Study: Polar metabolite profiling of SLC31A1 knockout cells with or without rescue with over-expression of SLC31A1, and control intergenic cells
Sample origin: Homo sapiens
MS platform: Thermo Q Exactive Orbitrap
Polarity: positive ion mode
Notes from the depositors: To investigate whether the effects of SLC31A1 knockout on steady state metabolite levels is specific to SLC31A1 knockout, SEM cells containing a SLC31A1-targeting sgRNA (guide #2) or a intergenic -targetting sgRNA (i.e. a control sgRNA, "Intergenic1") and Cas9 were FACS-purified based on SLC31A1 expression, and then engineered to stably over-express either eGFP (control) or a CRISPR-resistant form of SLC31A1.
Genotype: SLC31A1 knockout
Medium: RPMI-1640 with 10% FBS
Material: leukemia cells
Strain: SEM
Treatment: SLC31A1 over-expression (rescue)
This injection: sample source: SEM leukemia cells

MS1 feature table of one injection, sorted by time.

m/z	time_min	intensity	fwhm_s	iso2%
170.081	6.93	2.5e5	10	-
216.098	6.93	2.5e5	25	-
124.050	6.93	2.5e5	10	-
246.108	6.93	2.4e5	27	-
271.092	6.93	2.3e5	24	-
217.155	6.93	2.2e5	19	-
265.093	6.93	2.1e5	10	-
244.081	6.93	2.0e5	16	-
274.140	6.93	1.8e5	14	-
228.098	6.96	1.8e6	10	-
184.072	6.96	1.2e6	25	-
231.097	6.96	1.2e6	16	-
217.118	6.96	1.1e6	46	-
154.050	6.96	1.1e6	8	-
205.082	6.96	9.8e5	10	-
121.040	6.96	9.6e5	10	-
194.118	6.96	9.1e5	111	-
341.182	6.96	6.0e5	14	-
187.225	6.96	4.9e5	170	-
188.055	6.96	4.3e5	10	-
117.066	6.96	3.9e5	22	-
186.124	6.96	3.7e5	10	-
231.061	6.96	3.5e5	10	-
162.112	6.96	3.4e5	16	-
144.102	6.96	3.4e5	19	-
149.071	6.96	3.3e5	11	-
168.011	6.96	2.9e5	6	-
128.071	6.96	2.6e5	21	-
220.082	6.96	2.6e5	22	-
179.043	6.96	2.5e5	8	-
200.055	6.96	2.3e5	10	-
383.151	6.96	2.1e5	29	-
218.066	6.96	2.0e5	27	-
146.045	6.96	1.9e5	18	-
245.113	6.96	1.9e5	49	-
232.129	6.98	3.3e5	8	-
236.077	6.98	2.8e5	18	-
160.060	6.98	2.5e5	16	-
214.071	6.98	1.9e5	19	-
284.033	7.01	1.7e6	11	-
